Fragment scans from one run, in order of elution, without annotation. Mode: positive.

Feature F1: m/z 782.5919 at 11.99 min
Mz = [176.993,184.074,307.273,343.188,415.268,416.282,439.242,528.505,553.889,597.487,599.499,693.510,694.499,694.539,695.521,696.524,697.536,698.553,706.527,708.552,709.548,737.508,738.613,739.436,740.428,776.987,780.566,782.598];
height = [7.67,27.34,7.77,9.24,8.85,12.19,9.93,10.72,8.95,9.83,8.26,10.13,11.99,10.62,100.00,44.95,11.31,11.21,8.65,43.75,13.87,8.06,7.67,13.96,13.27,9.24,7.97,43.55];

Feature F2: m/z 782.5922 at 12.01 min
Mz = [184.073,223.057,227.094,249.210,311.295,355.062,357.083,410.388,415.298,487.367,529.355,576.503,597.479,633.451,693.513,695.521,695.662,696.524,697.530,708.554,712.590,721.483,724.523,732.163,763.620,778.627,780.586,782.585];
height = [15.05,6.32,5.54,5.25,6.74,5.54,4.90,5.61,7.95,7.24,7.38,7.31,7.95,6.96,5.25,100.00,4.90,56.98,26.39,21.86,4.90,9.86,4.97,5.96,5.47,5.89,6.96,47.90];

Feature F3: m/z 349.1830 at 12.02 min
Mz = [261.125,262.211,279.987,293.121,303.154,347.171,349.185];
height = [6.49,9.57,6.93,4.13,4.57,9.75,100.00];

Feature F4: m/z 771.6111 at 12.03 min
Mz = [171.101,184.071,195.004,236.151,355.233,359.724,496.335,515.369,522.801,525.485,570.368,575.508,576.500,577.513,578.521,579.538,600.629,601.529,602.531,621.415,681.523,682.437,735.598,739.410,739.441,767.619,768.581,771.605];
height = [10.80,15.34,48.63,8.29,9.55,11.71,9.43,20.34,14.21,8.98,10.57,14.77,9.09,27.15,9.43,12.50,10.11,13.87,8.86,10.00,8.52,11.14,8.98,11.14,11.47,12.38,12.50,100.00];

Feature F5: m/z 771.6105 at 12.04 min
Mz = [195.004,265.257,431.214,468.365,474.384,475.238,475.390,489.352,489.578,493.390,495.384,517.381,521.322,576.488,578.533,599.503,601.527,671.358,682.505,683.549,688.534,705.321,717.451,735.605,751.590,767.621,769.579,771.613];
height = [16.02,3.17,3.68,3.64,4.03,3.13,3.64,6.77,4.10,4.14,4.61,3.83,3.02,3.21,4.26,3.41,3.95,3.41,3.13,3.29,4.26,4.53,3.17,3.68,3.48,4.76,4.57,100.00];

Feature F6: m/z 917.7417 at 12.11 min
Mz = [294.034,314.274,326.023,326.060,367.247,443.843,469.382,551.518,571.278,573.496,575.502,599.499,661.502,662.507,718.449,780.496,781.490,784.494,795.510,802.490,861.000,913.718,914.718,914.763,915.186,915.720,915.787,917.742];
height = [1.71,1.68,1.66,2.84,5.04,1.64,2.24,2.31,1.80,3.10,12.84,2.15,2.44,2.08,1.62,1.66,2.00,3.79,1.95,1.88,1.75,2.00,1.89,2.91,1.64,3.26,1.82,100.00];

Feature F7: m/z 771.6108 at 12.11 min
Mz = [184.075,195.003,195.102,415.234,467.368,483.672,489.355,490.352,515.376,516.358,516.403,571.477,575.500,577.525,578.521,579.529,599.497,601.513,681.508,687.517,688.516,717.451,734.599,735.594,739.418,750.590,769.432,771.608];
height = [7.35,66.85,6.96,3.47,4.59,3.05,12.87,4.24,8.09,3.18,5.39,3.24,2.95,11.61,12.35,14.70,3.24,6.23,4.46,6.90,4.88,3.18,3.95,3.24,5.26,4.30,3.27,100.00];

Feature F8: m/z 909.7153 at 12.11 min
Mz = [217.101,239.092,331.190,333.204,335.221,426.955,561.502,575.497,589.486,599.496,602.521,603.533,604.549,607.262,613.489,626.447,639.514,653.482,750.170,784.464,784.505,785.490,795.514,796.520,905.493,906.714,907.697,909.714];
height = [3.73,3.61,4.15,6.20,8.98,3.73,7.04,4.26,4.11,6.62,6.96,16.09,5.29,4.30,3.73,4.49,4.53,3.96,4.07,3.58,3.58,3.99,3.80,4.15,4.64,4.57,42.75,100.00];

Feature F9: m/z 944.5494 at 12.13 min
Mz = [226.954,254.062,272.073,286.991,334.025,352.037,370.052,371.063,404.920,420.882,523.484,575.503,597.484,598.492,599.504,695.462,696.467,697.479,743.450,807.570,877.479,879.492,880.492,881.508,940.799,941.737,942.744,944.547];
height = [4.60,9.77,19.87,12.99,5.47,9.38,100.00,11.69,4.71,5.43,5.57,10.78,8.44,10.82,16.83,16.47,8.50,5.00,4.52,5.14,11.00,37.16,9.88,4.74,7.71,7.53,6.51,22.05];

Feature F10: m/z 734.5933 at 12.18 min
Mz = [184.077,236.151,339.154,343.177,393.301,420.969,421.133,454.354,454.393,456.364,472.363,473.370,474.377,475.379,480.361,481.363,493.196,498.377,499.377,544.366,563.495,575.509,577.563,591.526,592.533,596.040,617.553,734.591];
height = [2.42,6.02,2.83,2.58,2.47,2.77,2.42,3.65,3.19,3.02,20.02,7.28,32.03,5.16,12.05,4.92,2.66,31.79,7.75,2.42,2.66,2.91,2.44,6.10,4.70,2.77,2.75,100.00];

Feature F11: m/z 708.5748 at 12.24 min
Mz = [214.918,236.143,311.140,321.915,337.212,353.297,373.353,396.863,415.981,425.704,446.347,447.349,467.224,470.329,472.351,472.378,473.365,474.380,506.473,527.965,534.987,535.462,575.295,596.964,603.003,684.318,694.414,708.574];
height = [15.56,11.38,10.81,11.24,13.55,11.10,11.10,13.83,15.84,13.26,28.10,17.29,13.55,14.27,13.98,16.43,18.87,26.66,13.40,11.82,14.40,11.38,12.10,12.25,13.11,11.24,13.11,100.00];

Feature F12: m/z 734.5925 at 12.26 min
Mz = [214.022,214.922,220.859,292.964,337.143,429.264,467.184,472.361,480.360,490.536,498.373,509.901,515.729,528.702,532.060,547.329,572.112,584.316,587.041,587.162,594.544,599.491,601.901,608.123,617.644,641.717,732.594,734.591];
height = [14.65,17.54,18.81,15.55,12.48,17.18,12.48,28.20,15.19,11.93,50.63,15.55,17.91,12.30,13.02,16.09,12.66,18.08,11.93,19.90,13.93,15.92,22.79,17.18,15.55,12.12,13.20,100.00];

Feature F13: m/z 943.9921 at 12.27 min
Mz = [192.947,209.064,248.904,249.146,342.229,344.876,364.978,365.946,370.347,463.195,481.183,520.245,598.202,603.264,603.528,621.976,679.168,681.417,696.924,706.096,714.165,714.938,759.549,773.319,778.045,871.617,918.500,943.992];
height = [9.89,8.26,7.66,10.85,7.49,6.45,6.63,6.97,5.94,6.11,7.92,6.63,7.23,6.02,14.62,6.20,7.23,6.28,8.61,9.30,7.57,8.69,7.23,8.86,8.00,7.75,6.28,100.00];

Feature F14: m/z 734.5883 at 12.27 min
Mz = [214.917,236.145,263.246,462.693,471.189,472.367,474.385,497.375,498.377,508.817,524.085,531.273,534.370,537.139,552.025,554.712,555.619,562.841,576.138,590.737,603.396,620.102,645.133,683.355,694.884,715.577,718.687,734.593];
height = [30.59,17.66,11.36,15.61,12.94,11.67,19.40,11.99,17.82,11.51,15.61,12.46,16.09,24.29,11.83,15.45,13.56,12.15,15.93,12.62,14.36,12.15,13.09,12.62,11.99,12.15,11.36,100.00];

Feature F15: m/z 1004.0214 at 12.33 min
Mz = [264.932,268.911,284.928,286.905,330.904,351.188,356.925,370.881,419.897,435.107,435.843,439.124,466.790,599.749,650.107,738.639,750.140,755.425,786.009,787.645,811.567,865.177,899.493,901.590,926.481,943.996,944.999,981.211];
height = [11.39,8.00,11.05,11.61,8.12,10.37,8.57,11.39,7.21,7.21,7.67,7.44,7.89,7.10,11.27,11.05,8.12,9.13,8.12,6.20,9.36,8.12,8.68,8.00,6.99,100.00,34.62,6.43];

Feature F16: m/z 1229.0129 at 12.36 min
Mz = [167.917,230.888,245.129,246.014,247.086,278.914,300.898,321.937,328.114,338.107,350.831,392.831,508.818,566.520,577.886,623.208,720.796,736.305,841.717,922.000,943.995,1008.443,1013.947,1052.842,1095.629,1096.993,1210.454,1229.007];
height = [7.81,9.83,5.25,5.25,13.46,14.27,8.21,6.46,14.27,8.48,12.25,6.06,8.75,9.56,6.46,9.01,7.81,4.98,9.15,20.59,6.73,12.92,7.81,6.60,6.32,7.67,9.15,100.00];

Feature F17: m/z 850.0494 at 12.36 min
Mz = [214.915,249.899,321.000,369.382,412.742,483.127,510.728,558.969,565.724,587.014,614.233,618.668,622.770,640.118,643.714,646.193,675.981,677.610,678.955,680.827,685.662,716.522,726.269,734.471,738.571,759.957,807.998,809.009];
height = [6.39,5.28,6.05,8.69,5.03,4.86,9.11,6.05,4.09,5.20,5.54,4.09,4.51,5.03,8.77,4.94,4.86,4.77,7.32,3.92,10.31,4.34,5.45,7.75,4.09,4.77,100.00,19.93];

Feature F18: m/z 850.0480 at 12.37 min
Mz = [148.943,290.919,323.903,449.020,501.143,564.973,588.388,600.842,641.637,657.155,678.320,684.011,686.249,693.976,694.280,698.736,701.596,710.586,739.190,755.491,764.562,765.100,785.683,807.901,808.002,808.341,808.991,820.414];
height = [10.49,15.58,16.86,8.11,9.54,11.13,10.97,13.67,8.91,13.20,7.15,11.44,14.78,9.06,17.97,11.77,13.20,13.20,15.73,8.43,10.17,10.97,13.20,7.47,100.00,9.86,40.23,14.15];

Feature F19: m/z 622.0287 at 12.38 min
Mz = [248.903,256.026,282.765,283.951,293.050,318.875,334.820,367.253,381.152,402.916,403.788,421.123,455.750,455.994,468.721,475.256,475.664,478.745,478.995,487.724,491.130,513.362,520.702,540.010,563.987,614.028,614.082,622.026];
height = [10.48,12.98,9.98,7.78,8.98,7.39,6.59,9.78,10.78,12.38,8.28,6.99,6.88,6.88,7.68,7.78,7.59,9.78,8.08,8.78,6.38,7.09,7.48,42.02,7.89,8.58,9.68,100.00];

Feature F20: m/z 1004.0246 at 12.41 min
Mz = [168.074,198.967,288.937,333.057,334.168,396.960,416.316,516.698,671.801,720.580,723.915,741.207,761.109,777.198,790.137,805.521,806.591,826.144,828.350,859.686,873.445,883.306,899.577,921.992,943.991,944.983,946.000,950.402];
height = [9.92,9.67,6.02,5.94,5.94,5.85,5.45,5.53,4.88,5.45,9.03,8.13,6.18,7.64,6.10,7.07,4.80,6.83,5.69,6.59,6.91,9.51,4.55,13.42,100.00,21.55,5.45,5.53];

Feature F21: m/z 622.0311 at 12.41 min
Mz = [248.241,363.151,401.720,413.695,426.785,441.448,450.798,464.804,477.980,478.979,489.215,491.658,504.716,508.279,512.222,514.252,514.622,514.819,517.348,524.773,539.993,541.000,544.463,544.801,576.160,582.721,599.141,622.024];
height = [12.46,18.92,23.23,8.31,12.61,17.24,11.85,11.08,9.23,8.15,15.38,10.46,13.23,15.84,14.77,20.31,11.38,9.08,7.85,7.85,13.23,9.84,11.23,7.39,9.84,10.93,12.93,100.00];

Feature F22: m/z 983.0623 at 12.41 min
Mz = [210.966,262.004,293.919,356.894,373.075,382.865,469.324,595.168,752.393,752.601,760.806,766.534,766.775,819.694,824.104,828.992,838.503,917.923,919.709,922.013,923.025,923.089,924.001,924.989,926.563,932.551,943.982,954.664];
height = [8.60,11.08,7.29,6.71,9.77,7.87,8.16,13.84,9.04,5.25,5.39,13.12,6.12,11.37,21.14,6.56,11.81,12.54,7.14,100.00,20.70,7.87,16.76,10.06,10.21,5.69,17.93,13.71];

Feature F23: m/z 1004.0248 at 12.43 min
Mz = [318.875,319.894,516.861,532.228,597.893,598.275,641.549,690.604,766.033,782.853,795.041,797.612,809.282,811.628,832.896,841.585,848.405,866.451,902.232,922.006,930.616,942.662,943.991,945.009,945.916,945.957,982.408,997.903];
height = [6.04,6.35,7.50,6.87,8.33,6.87,8.43,14.05,8.22,9.68,7.39,6.97,8.53,8.64,6.97,6.35,7.07,5.51,5.31,12.49,6.45,5.20,100.00,31.01,6.35,8.22,6.45,9.26];

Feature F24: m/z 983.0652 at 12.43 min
Mz = [201.128,210.974,346.967,357.092,399.281,543.967,597.061,652.713,658.745,702.164,745.465,761.682,780.064,814.017,829.228,836.512,883.784,922.006,923.007,924.023,943.968,944.977,950.092,953.736,974.380];
height = [4.78,10.69,7.17,10.94,8.18,8.68,4.15,15.98,7.80,11.32,5.28,7.67,3.27,10.82,14.09,8.55,12.57,100.00,25.15,4.28,6.04,5.66,7.67,8.30,6.54];

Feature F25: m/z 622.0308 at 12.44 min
Mz = [270.995,274.936,289.943,352.802,386.879,395.261,409.880,411.431,411.787,433.230,436.868,446.357,447.004,448.202,454.744,456.006,456.770,465.795,466.413,473.919,474.404,477.981,500.867,540.004,558.013,558.232,565.180,622.032];
height = [7.98,7.02,8.19,8.51,7.56,11.49,10.32,11.28,9.89,8.19,10.21,13.62,12.34,10.96,8.40,7.23,7.34,8.72,8.51,10.42,7.87,18.30,7.02,31.05,14.69,8.30,12.34,100.00];

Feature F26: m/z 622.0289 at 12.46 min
Mz = [197.050,212.911,226.049,295.907,305.937,336.158,371.896,386.459,413.986,431.331,434.840,438.322,444.366,446.925,461.929,466.315,473.736,475.986,478.002,487.691,501.836,510.671,517.897,520.148,539.718,540.012,569.936,622.026];
height = [6.26,5.84,9.46,11.27,11.27,10.02,6.26,10.43,6.12,6.68,10.99,9.18,13.35,7.79,6.82,8.90,10.71,15.16,25.73,7.37,10.43,9.59,11.27,6.95,6.40,6.95,11.27,100.00];

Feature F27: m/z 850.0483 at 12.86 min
Mz = [377.004,386.791,413.916,440.834,459.856,476.831,527.286,533.791,543.946,566.769,574.723,600.756,610.614,615.598,640.038,650.830,664.273,666.725,675.992,694.669,695.921,695.992,721.021,780.863,808.000,809.002,810.018,813.928];
height = [12.16,7.75,5.62,7.89,6.15,5.88,7.09,10.16,7.89,9.63,8.69,6.95,5.48,10.16,5.88,8.29,6.95,5.21,7.89,6.82,10.16,5.35,9.49,8.83,100.00,26.61,10.03,6.28];

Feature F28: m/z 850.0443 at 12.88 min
Mz = [201.035,357.065,434.897,506.995,509.265,576.886,577.366,585.763,593.051,604.826,636.688,642.620,643.318,652.094,656.864,664.251,668.765,670.616,686.703,727.795,762.123,800.995,805.087,807.994,809.270];
height = [6.56,4.70,5.08,7.43,13.00,3.34,11.26,5.20,4.83,5.08,9.03,5.44,7.55,4.46,3.84,9.78,9.78,3.96,8.04,11.39,5.32,12.74,4.58,100.00,3.59];

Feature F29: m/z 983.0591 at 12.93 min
Mz = [343.012,534.949,547.820,601.289,601.688,603.902,620.693,623.284,649.444,650.859,655.012,677.968,699.866,718.930,720.805,721.335,726.911,819.952,883.599,922.011,923.010,923.073,928.340];
height = [14.00,8.51,11.52,13.65,8.86,14.37,6.20,14.89,14.00,12.23,9.58,13.48,10.99,9.05,12.59,7.98,12.77,7.27,9.75,100.00,38.82,7.98,5.50];

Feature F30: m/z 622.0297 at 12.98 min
Mz = [178.981,290.868,307.997,346.872,350.142,355.197,358.825,373.255,373.955,381.829,386.798,396.950,406.848,415.972,416.868,429.964,438.782,440.828,461.846,475.993,486.521,530.855,539.762,558.017,559.004,576.725,620.107,622.037];
height = [6.07,5.41,7.29,5.41,6.07,9.27,12.36,7.17,6.07,7.62,11.26,6.07,6.18,8.06,13.35,3.31,12.70,2.98,10.27,4.97,9.05,5.96,5.30,10.38,6.29,7.40,6.51,100.00];

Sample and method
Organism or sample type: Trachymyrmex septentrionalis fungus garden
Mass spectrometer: maXis
Material: fungus garden
Extract: dichloromethane/methanol
Method: C18 reversed phase, ESI, maXis Q-TOF
Dataset: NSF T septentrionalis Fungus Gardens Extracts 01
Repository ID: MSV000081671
